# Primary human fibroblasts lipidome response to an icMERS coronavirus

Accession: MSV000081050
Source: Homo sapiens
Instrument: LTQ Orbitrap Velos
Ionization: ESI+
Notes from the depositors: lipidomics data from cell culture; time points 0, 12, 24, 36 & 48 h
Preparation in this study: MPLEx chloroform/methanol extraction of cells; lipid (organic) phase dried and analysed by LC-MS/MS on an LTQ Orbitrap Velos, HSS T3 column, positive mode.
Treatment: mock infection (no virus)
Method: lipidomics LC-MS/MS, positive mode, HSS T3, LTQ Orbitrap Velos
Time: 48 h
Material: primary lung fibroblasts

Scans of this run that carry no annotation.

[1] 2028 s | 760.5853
183.9665 999
478.4738 44
505.0218 41
575.6677 84
619.6896 33
676.4363 35
700.9054 37
716.6176 35
724.9921 32
742.6509 183
743.6631 134

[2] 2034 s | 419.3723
114.9511 47
127.0491 31
130.9396 301
132.9353 141
148.9960 560
155.1359 39
167.0187 418
253.3004 81
291.2659 40
309.2895 344
327.3317 502
371.4266 74
374.3085 55
383.3615 118
401.3936 999
402.2800 67

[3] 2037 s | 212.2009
86.0648 270
112.0932 50
123.0878 51
124.0964 141
138.1547 140
141.1356 289
148.8742 132
149.9862 119
152.0155 121
154.0321 43
166.1661 356
169.1426 51
170.0928 273
178.1788 62
179.2167 236
180.1141 94
194.2021 999
195.1429 252

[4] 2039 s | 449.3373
123.1032 84
153.1302 37
229.1995 54
237.1935 37
307.3737 64
376.3535 50
389.3531 333
391.4375 82
393.4728 43
403.4939 49
404.4075 60
405.2942 47
413.7805 64
421.4208 40
431.5032 999
432.3878 64
433.2599 38
441.4867 48

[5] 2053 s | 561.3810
361.3626 80
415.2335 80
449.4075 88
467.5114 71
476.3346 87
477.0980 70
489.8097 98
495.3653 96
501.4297 351
503.4020 139
516.6570 187
518.2413 94
526.3038 84
529.5931 74
539.5649 76
543.4633 999
544.4664 239
553.4968 129

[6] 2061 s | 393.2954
95.1107 89
109.0188 79
113.1273 127
123.1212 89
148.9969 295
150.0292 275
151.0457 166
165.1051 56
169.0549 70
249.2458 54
280.1857 198
281.2145 510
333.3071 80
335.3811 591
337.3620 76
357.4154 119
375.3498 999
376.3976 474

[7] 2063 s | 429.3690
208.9994 136
297.2744 269
311.3292 374
318.8924 890
341.0308 999
342.1139 401
345.2149 176
359.1322 186
360.1309 145
369.2241 238
370.4113 122
371.1693 281
384.2907 160
385.1562 134
393.4499 171
402.0985 166
411.4917 631
412.3798 201

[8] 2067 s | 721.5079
183.9903 999
451.3857 260
524.1735 201
538.3964 248
597.6752 197
601.1883 168
603.4854 246
606.7642 310
624.6788 165
636.2263 358
637.1784 187
661.6070 267
663.5874 566
678.5081 165
685.3923 205
703.6008 584
704.4914 266
712.7412 231

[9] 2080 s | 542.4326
123.1168 149
124.1202 97
283.2638 33
284.2668 46
285.2701 28
301.2939 21
302.2964 21
340.3207 314
341.3241 545
342.3271 633
368.3448 22
542.4314 999

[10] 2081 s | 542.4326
123.0985 34
283.2624 36
284.3522 51
285.3528 34
340.3912 423
341.4040 980
342.3841 999
495.4328 89
499.5359 51
507.4788 111
524.4793 101
525.4235 208

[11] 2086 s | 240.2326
86.0764 999
100.0045 630
136.0968 376
141.9323 91
150.1712 479
151.1015 84
152.0442 121
164.0956 217
178.1869 193
180.0851 407
181.1188 921
194.1452 191
195.0920 184
205.1787 108
206.1994 160
210.2540 103
222.1399 897
223.1512 903

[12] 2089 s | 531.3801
144.9335 124
293.1956 109
295.3430 94
369.3754 106
379.2914 94
383.3723 92
393.7632 215
431.3268 93
467.4435 109
471.4437 106
473.5288 200
474.7850 138
475.4828 999
484.9243 122
487.4823 118
489.5531 183
513.5383 788
514.5612 170

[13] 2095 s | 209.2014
83.0867 53
109.1220 90
121.0826 53
123.1278 100
127.0893 46
139.0705 95
149.0660 323
149.8870 53
152.9156 72
165.2024 143
167.2053 337
173.0993 53
174.2120 33
181.9185 184
191.2255 999
192.2059 93

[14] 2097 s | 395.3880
109.0662 72
111.1095 71
123.0491 84
125.0908 77
151.0969 89
165.0937 116
179.2178 58
191.1446 79
193.2045 127
233.1906 87
329.3510 66
335.3638 150
336.3274 52
351.2910 86
354.2958 212
359.3875 138
377.4104 999
378.4194 74

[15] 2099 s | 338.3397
97.0862 87
109.1319 34
111.1124 35
135.1795 68
137.1075 85
138.9946 36
149.0651 69
151.0350 46
177.2112 57
193.1520 43
227.2072 38
239.2059 42
241.2106 39
269.3348 35
283.3327 180
303.3530 266
321.3249 999
322.3207 68

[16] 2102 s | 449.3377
163.1141 108
205.1935 52
281.2451 72
337.4065 65
363.2044 56
364.0841 44
375.4252 52
387.3815 62
389.3939 367
390.3490 60
391.2898 143
403.4334 128
405.4017 53
413.4841 120
431.4098 999
432.2684 190
433.4241 62
440.4753 43

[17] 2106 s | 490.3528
151.1375 142
329.2385 145
378.3660 57
404.9256 36
448.3459 34
455.2893 213
471.8051 61
472.7250 302
473.3664 999

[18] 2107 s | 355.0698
103.1159 63
187.1344 61
193.1605 53
243.2180 87
257.2845 66
266.9812 999
268.9945 125
285.0214 490
285.8256 59
291.1883 66
295.0963 78
298.3192 88
299.2462 249
313.3275 57
320.3539 94
337.3364 551
338.3823 105
339.1523 114

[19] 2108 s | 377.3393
123.0748 172
163.1804 66
189.1899 57
191.1335 92
195.1079 172
292.6793 70
303.3047 105
305.1923 88
307.3834 75
317.2695 95
318.2958 100
319.2452 242
320.1807 70
321.2440 113
333.3313 98
350.2567 65
359.3137 999
360.2956 148

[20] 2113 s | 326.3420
71.0570 54
74.0907 77
88.1049 70
131.0963 69
133.0987 133
175.0382 64
177.0606 54
239.2041 72
245.2720 68
251.0637 999
267.1766 69
271.2867 57
281.3073 163
283.2583 85
285.2907 67
297.1814 81
309.3785 476
310.2159 100

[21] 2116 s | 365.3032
109.1056 85
123.1331 63
125.0946 65
137.0664 75
139.1103 70
151.1899 102
161.1006 63
179.1207 117
197.2162 57
205.2179 76
211.2342 124
225.2384 84
239.2794 62
259.3112 57
305.3005 273
309.3603 111
347.3948 999
348.2910 67

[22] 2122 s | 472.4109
329.2626 152
341.7864 75
356.4295 114
386.2376 131
393.3047 116
409.3447 151
412.1089 226
414.7496 155
416.4678 359
417.3452 999
427.2265 334
428.3208 107
429.3085 76
437.3834 380
444.3361 73
453.4710 83
454.4101 655
455.4508 830

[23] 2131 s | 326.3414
124.1326 49
132.0399 71
174.9667 89
183.0525 69
251.0003 563
253.1788 66
256.2726 231
257.2834 345
258.2062 999
266.0369 61
267.1755 154
268.1300 86
280.2106 49
284.1999 52
290.2832 51
298.3543 70
308.2984 358
309.2556 64

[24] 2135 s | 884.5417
255.1913 155
385.2737 155
455.5165 211
509.2333 173
624.5622 278
704.6049 192
722.3743 210
755.3819 145
768.1342 217
784.1747 263
786.4669 170
797.5449 650
798.3805 335
799.5932 771
825.6318 221
841.0359 261
866.8511 999
867.6591 257

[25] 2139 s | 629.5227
363.2741 17
431.3369 181
461.3353 24
475.3998 78
487.3995 24
517.3977 345
543.4619 71
557.4777 11
614.5000 17
629.5230 999

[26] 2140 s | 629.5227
364.2713 33
431.3780 217
461.3574 49
475.4120 64
487.4233 73
517.4376 999
543.5231 162

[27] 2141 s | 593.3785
104.9921 189
116.9919 29
119.0076 35
131.0075 11
132.9872 25
147.0030 77
159.0033 33
177.0135 145
184.0724 9
189.0137 23
207.0248 19
431.3246 15
449.3388 10
473.3346 21
501.3306 40
545.3613 14
575.3683 96
593.3783 999

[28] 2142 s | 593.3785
147.0992 47
177.0264 287
431.5141 46
432.3888 53
473.5144 172
501.5062 156
502.5241 50
503.8572 68
508.5236 82
533.6454 80
535.5755 58
537.3889 78
548.5096 91
575.5198 999
576.4578 298
577.9349 50
584.9258 85
585.6050 65

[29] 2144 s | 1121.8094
571.5342 999
572.5449 725
573.4844 391
783.8926 184
866.4675 176
907.2068 181
952.5948 264
954.6573 217
1001.4125 345
1021.5275 309
1034.3431 198
1037.6327 175
1079.4744 246
1087.1953 329
1087.8759 193
1093.0291 382
1096.1115 397
1113.4137 212

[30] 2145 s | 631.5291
364.2753 7
431.3370 23
432.3393 79
433.3420 38
475.3989 26
476.4021 90
477.4063 40
488.4043 10
489.4046 8
517.3978 24
518.4007 129
519.4034 131
544.4637 27
545.4686 33
558.4811 12
559.4875 8
616.5076 11
631.5294 999

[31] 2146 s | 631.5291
365.3094 32
431.4499 80
432.3945 193
433.3719 130
462.3949 45
463.4150 42
475.4508 42
476.4585 117
477.5214 71
488.4803 76
489.4581 71
517.4564 147
518.4713 856
519.4534 999
544.5279 103
545.5071 150
601.6299 32
613.5312 36

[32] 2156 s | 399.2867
128.9540 56
199.0730 211
236.1927 29
299.1586 52
368.2384 28
381.3162 40
399.2879 999

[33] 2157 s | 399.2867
129.0542 60
147.1219 33
199.0738 159
225.1114 44
231.2127 40
255.2619 119
269.2730 43
273.3251 47
299.1994 999
301.2870 31
314.1716 37
325.3471 31
339.3790 39
381.4066 329
382.4051 42

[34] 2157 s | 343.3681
121.0924 483
240.2313 999
259.2057 930

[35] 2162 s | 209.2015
83.0057 66
86.9947 58
109.1207 76
113.0913 48
123.1407 37
135.1420 59
149.0989 370
151.0233 172
153.1815 66
163.1322 65
168.0487 164
181.1581 97
182.1391 333
191.0829 999
206.2509 43

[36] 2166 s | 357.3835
113.1059 32
122.9849 71
165.1716 52
227.1284 37
245.1901 106
269.1843 39
273.1623 85
285.2488 53
295.3522 33
296.3567 64
297.9613 67
301.1709 58
304.2707 54
312.3551 999
321.1795 42
339.3522 424
340.3846 378
341.1745 128

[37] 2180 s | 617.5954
330.6707 192
457.3959 166
531.3636 391
532.2632 483
533.3754 520
557.6750 637
558.7568 157
559.5908 496
560.6489 270
561.5556 213
572.7803 241
575.5254 220
599.6295 999
600.7388 903
601.5822 314
605.8794 212
609.3904 283
617.5964 843

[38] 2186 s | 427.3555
111.1057 43
128.9774 178
185.1111 137
203.1450 86
207.1794 45
217.1569 42
269.1823 999
287.2198 243
297.3117 58
313.3081 73
315.3793 219
329.2057 37
353.3589 51
367.2861 131
371.3444 161
391.4678 36
409.4399 674
410.3718 110

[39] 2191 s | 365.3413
95.0851 450
97.1008 283
109.1010 725
113.0595 999
123.0802 324
123.1167 766
127.0754 326
137.0965 367
137.1324 822
151.1118 263
151.1480 552
155.1065 369
165.1638 303
169.1224 247
179.1434 223
319.3348 264
347.3302 337
365.3376 918

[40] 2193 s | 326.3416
83.0226 45
111.1089 53
144.1773 40
153.0282 47
178.0788 84
179.1777 47
212.2108 89
240.2649 352
250.9897 999
258.2783 297
266.2174 279
267.2455 168
281.1617 53
282.0510 144
283.2936 86
298.3395 171
308.3775 660
309.2780 301

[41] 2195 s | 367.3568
95.0853 353
97.1009 467
107.0855 174
109.1010 999
111.1167 348
121.1010 279
123.1167 544
125.0960 360
125.1324 174
135.1167 225
137.1329 268
139.1116 132
149.1325 572
151.1482 313
165.1632 128
191.1793 177
349.3451 129
367.3532 507

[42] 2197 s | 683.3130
309.3736 37
623.4896 36
625.5575 56
665.3522 132
666.3715 999

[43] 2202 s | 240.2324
86.0562 324
100.1057 432
133.9953 310
152.1251 149
154.1726 257
155.1635 291
156.1220 175
165.1194 92
166.1561 120
169.1428 211
180.2172 266
181.0957 573
195.1243 275
196.2343 90
199.0271 177
217.7980 139
222.1925 517
223.1374 999

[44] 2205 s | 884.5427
595.5162 272
701.8662 198
744.3058 450
747.2573 167
765.3687 254
769.4999 269
797.7740 696
798.6289 353
799.6939 778
824.0734 184
825.6331 999
826.6244 178
840.5853 257
843.4608 222
850.7251 280
862.1259 166
866.6978 439
867.4899 318

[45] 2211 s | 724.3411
581.8331 398
599.5972 647
600.5516 534
601.5398 267
636.1599 424
637.5122 999
639.2913 349
640.2828 470
643.6399 278
663.7470 404
664.8685 888
665.5979 299
666.5302 676
695.6277 275
705.7641 637
706.7544 800
707.5917 735
715.7670 394

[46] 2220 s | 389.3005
97.0871 61
132.0208 76
219.1617 53
235.2126 85
263.1664 56
277.2108 126
283.2350 104
291.3531 78
305.0169 118
309.1810 102
327.3008 54
331.1263 159
343.3525 54
347.2868 83
354.3051 351
371.4174 999
372.4387 241
387.4191 368

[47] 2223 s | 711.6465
367.2380 379
368.4035 196
391.3546 147
506.5436 173
528.5558 142
563.6553 138
587.6796 379
613.6319 296
627.2717 248
629.4246 139
648.6701 306
651.5415 214
652.5324 999
653.5117 716
666.5001 417
667.3854 306
693.4800 609
694.3209 428

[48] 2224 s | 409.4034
95.0710 56
109.1244 68
111.1069 64
123.1087 102
125.0682 109
151.0409 177
165.1233 90
179.2198 74
193.2216 149
265.1930 67
293.3324 63
349.3948 46
353.2570 100
363.4254 49
364.4430 48
373.4479 181
391.3763 999
392.4733 69

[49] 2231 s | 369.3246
104.9973 11
121.0188 11
171.2107 11
295.6903 10
327.0757 35
351.3433 64
352.9315 14
369.3238 999

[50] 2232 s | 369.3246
309.3410 47
327.1263 58
351.3639 999
352.3515 92

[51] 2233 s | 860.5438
463.3121 178
546.2850 137
577.5062 171
675.6741 241
677.4716 305
732.5261 512
733.7318 157
748.6447 175
773.6188 201
774.6375 270
775.8122 205
783.6632 571
786.5176 141
800.4178 150
801.6115 999
814.9299 169
842.5208 561
843.7325 582

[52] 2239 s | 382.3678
93.9517 72
104.1143 91
104.8616 74
171.0873 78
272.7489 78
298.3112 142
309.2467 113
327.2544 101
332.3428 79
352.3587 104
354.3773 86
364.3542 149
382.3729 999

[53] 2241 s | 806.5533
603.6194 168
621.6380 999
788.6033 110

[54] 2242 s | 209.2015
71.0893 38
107.0822 54
123.1074 35
137.1830 90
149.0421 281
151.1144 48
163.1960 41
165.1443 132
167.0706 143
168.0144 146
181.1978 64
191.0973 999
192.0060 73

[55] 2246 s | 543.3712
277.2806 71
383.0568 74
412.5000 102
428.3617 92
432.5126 128
461.4414 135
469.4018 197
480.5618 83
484.8434 278
487.4404 181
488.5160 64
492.4795 113
496.4586 403
497.5462 99
499.0639 155
525.5045 999
526.4850 875
535.1920 65

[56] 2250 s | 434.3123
105.0348 200
211.0027 95
235.1726 209
304.2646 59
311.1833 999
312.0894 76
322.0259 65
322.9938 185
324.9843 90
334.3580 57
349.3439 80
374.3709 121
376.2259 147
389.0290 62
415.6614 63
416.3740 291
417.4393 218
425.7440 71

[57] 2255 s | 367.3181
95.0811 55
111.1185 67
123.1114 82
125.0430 71
137.0424 68
149.1260 76
165.1362 72
177.1584 55
191.1066 122
255.3220 78
265.2947 54
283.2401 96
309.0198 494
311.3078 250
321.3948 79
339.2891 103
340.1602 188
349.3682 999

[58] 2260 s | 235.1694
109.1224 31
118.1192 999
128.8602 33
137.0893 91
151.0993 40
165.0641 45
167.0413 38
175.0065 35
175.9764 34
177.1738 67
179.1668 188
192.8920 92
194.1615 93
217.2323 554
218.2063 41

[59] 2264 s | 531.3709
140.0219 146
371.3371 165
387.4288 265
415.2811 466
443.4398 165
447.2156 530
449.4480 244
457.5613 344
471.3172 646
473.2048 619
475.4143 251
486.4842 343
489.4682 173
495.4794 145
496.4041 322
512.9117 518
513.5399 999
514.5113 249

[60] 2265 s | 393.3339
109.0815 59
123.0931 48
137.0668 73
149.0614 123
150.0383 134
151.1452 83
225.2180 53
239.1886 108
280.2420 121
281.1904 225
291.3069 114
305.3181 51
309.1611 59
333.3533 74
335.3300 256
351.3581 73
375.3768 999
376.3356 461
